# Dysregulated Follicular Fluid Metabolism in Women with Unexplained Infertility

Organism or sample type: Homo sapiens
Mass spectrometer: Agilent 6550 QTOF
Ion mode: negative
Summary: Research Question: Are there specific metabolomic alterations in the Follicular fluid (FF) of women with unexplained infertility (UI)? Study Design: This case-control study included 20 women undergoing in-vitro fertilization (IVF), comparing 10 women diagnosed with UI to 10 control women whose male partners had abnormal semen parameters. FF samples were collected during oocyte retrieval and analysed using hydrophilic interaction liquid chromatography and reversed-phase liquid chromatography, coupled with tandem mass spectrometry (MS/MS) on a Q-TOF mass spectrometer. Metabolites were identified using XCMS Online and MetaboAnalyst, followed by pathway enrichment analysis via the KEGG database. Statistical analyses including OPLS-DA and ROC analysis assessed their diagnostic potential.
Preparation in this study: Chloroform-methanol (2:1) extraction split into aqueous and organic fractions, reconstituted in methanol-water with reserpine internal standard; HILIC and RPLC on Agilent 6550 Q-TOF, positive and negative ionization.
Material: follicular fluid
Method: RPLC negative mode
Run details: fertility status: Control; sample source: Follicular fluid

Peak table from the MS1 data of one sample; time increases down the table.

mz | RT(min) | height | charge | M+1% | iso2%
283.2569 | 16.91 | 3.3e3 | - | - | -
494.3154 | 16.91 | 3.2e3 | - | - | -
235.8527 | 16.91 | 2.4e3 | - | - | -
219.0206 | 16.91 | 2.0e3 | - | - | -
616.2775 | 16.99 | 4.9e3 | 1 | 31 | 53
598.2775 | 16.99 | 4.7e3 | - | - | -
612.3187 | 16.99 | 3.8e3 | - | - | -
189.8639 | 16.99 | 3.8e3 | - | - | -
452.2689 | 16.99 | 3.7e3 | - | - | -
161.8410 | 16.99 | 3.6e3 | - | - | -
478.2850 | 16.99 | 3.3e3 | - | - | -
233.8599 | 16.99 | 3.3e3 | - | - | -
502.2600 | 16.99 | 3.2e3 | - | - | -
265.8449 | 16.99 | 3.2e3 | - | - | -
552.2984 | 16.99 | 3.0e3 | - | - | -
538.3035 | 16.99 | 2.9e3 | - | - | -
227.8814 | 16.99 | 2.7e3 | - | - | -
170.8656 | 16.99 | 2.7e3 | - | - | -
183.8740 | 16.99 | 2.6e3 | - | - | -
512.2877 | 16.99 | 2.6e3 | - | - | -
608.3066 | 16.99 | 2.4e3 | - | - | -
516.2792 | 16.99 | 2.2e3 | - | - | -
103.9162 | 16.99 | 2.2e3 | - | - | -
168.8675 | 16.99 | 2.1e3 | - | - | -
159.8728 | 16.99 | 2.0e3 | - | - | -
600.2756 | 16.99 | 2.0e3 | - | - | -
640.1908 | 16.99 | 2.0e3 | - | - | -
159.8537 | 16.99 | 2.0e3 | - | - | -
466.2865 | 16.99 | 1.9e3 | - | - | -
642.1867 | 16.99 | 1.8e3 | - | - | -
636.2472 | 16.99 | 1.8e3 | - | - | -
279.2253 | 16.99 | 1.7e3 | - | - | -
124.8874 | 16.99 | 1.6e3 | - | - | -
660.2462 | 16.99 | 1.6e3 | - | - | -
670.2062 | 16.99 | 1.5e3 | - | - | -
127.8662 | 16.99 | 1.4e3 | - | - | -
161.8693 | 16.99 | 1.3e3 | - | - | -
143.8607 | 17.05 | 3.6e3 | - | - | -
122.8899 | 17.05 | 3.4e3 | - | - | -
648.2036 | 17.05 | 2.1e3 | - | - | -
646.2067 | 17.05 | 2.0e3 | - | - | -
237.0853 | 17.05 | 2.0e3 | - | - | -
125.8688 | 17.05 | 1.9e3 | - | - | -
188.8657 | 17.05 | 1.6e3 | - | - | -
279.8580 | 17.05 | 1.2e3 | - | - | -
230.0567 | 17.05 | 1.2e3 | - | - | -
167.9033 | 17.05 | 1.1e3 | - | - | -
224.0567 | 17.05 | 9.3e2 | - | - | -
182.8775 | 17.05 | 8.5e2 | - | - | -
181.8334 | 17.10 | 1.8e3 | - | - | -
154.9223 | 17.10 | 1.5e3 | - | - | -
126.8777 | 17.10 | 1.4e3 | - | - | -
132.8641 | 17.16 | 1.9e3 | - | - | -
162.0146 | 17.16 | 9.1e2 | - | - | -
148.9451 | 17.16 | 8.4e2 | - | - | -
171.0133 | 17.16 | 6.3e2 | - | - | -
134.8622 | 17.23 | 1.9e3 | - | - | -
264.8484 | 17.23 | 1.6e3 | - | - | -
262.8502 | 17.23 | 9.6e2 | - | - | -
210.8385 | 17.23 | 4.0e2 | - | - | -
263.8456 | 17.30 | 3.2e3 | - | - | -
118.0255 | 17.30 | 1.0e3 | - | - | -
301.8193 | 17.30 | 8.5e2 | - | - | -
184.9982 | 17.30 | 4.7e2 | - | - | -
258.7584 | 17.30 | 4.1e2 | - | - | -
120.9867 | 17.30 | 3.2e2 | - | - | -
212.9920 | 17.32 | 1.2e3 | - | - | -
152.8795 | 17.32 | 1.2e3 | - | - | -
198.9601 | 17.32 | 9.4e2 | - | - | -
144.9870 | 17.32 | 6.0e2 | - | - | -
270.7933 | 17.32 | 5.3e2 | - | - | -
261.9781 | 17.32 | 3.5e2 | - | - | -
150.9756 | 17.37 | 3.5e3 | - | - | -
122.9806 | 17.37 | 2.1e3 | - | - | -
176.9739 | 17.37 | 1.2e3 | - | - | -
138.9506 | 17.37 | 1.1e3 | - | - | -
108.9848 | 17.37 | 8.6e2 | - | - | -
237.9946 | 17.37 | 4.6e2 | - | - | -
147.9820 | 17.37 | 4.4e2 | - | - | -
121.9850 | 17.37 | 4.4e2 | - | - | -
201.9638 | 17.37 | 4.3e2 | - | - | -
246.9612 | 17.41 | 1.3e3 | - | - | -
166.9450 | 17.41 | 1.3e3 | - | - | -
148.9789 | 17.41 | 1.2e3 | - | - | -
149.9788 | 17.41 | 9.1e2 | - | - | -
134.9835 | 17.41 | 7.1e2 | - | - | -
124.9563 | 17.41 | 6.9e2 | - | - | -
312.9108 | 17.41 | 6.6e2 | - | - | -
106.9867 | 17.41 | 6.3e2 | - | - | -
206.9681 | 17.41 | 5.6e2 | - | - | -
114.9506 | 17.41 | 5.5e2 | - | - | -
148.8872 | 17.41 | 5.3e2 | - | - | -
152.9736 | 17.44 | 4.6e3 | - | - | -
168.9436 | 17.44 | 4.5e3 | - | - | -
172.9235 | 17.44 | 3.4e3 | - | - | -
178.9719 | 17.44 | 3.2e3 | - | - | -
140.9481 | 17.44 | 2.9e3 | - | - | -
144.9416 | 17.44 | 2.3e3 | - | - | -
186.9494 | 17.44 | 1.7e3 | - | - | -
150.8830 | 17.44 | 1.5e3 | - | - | -
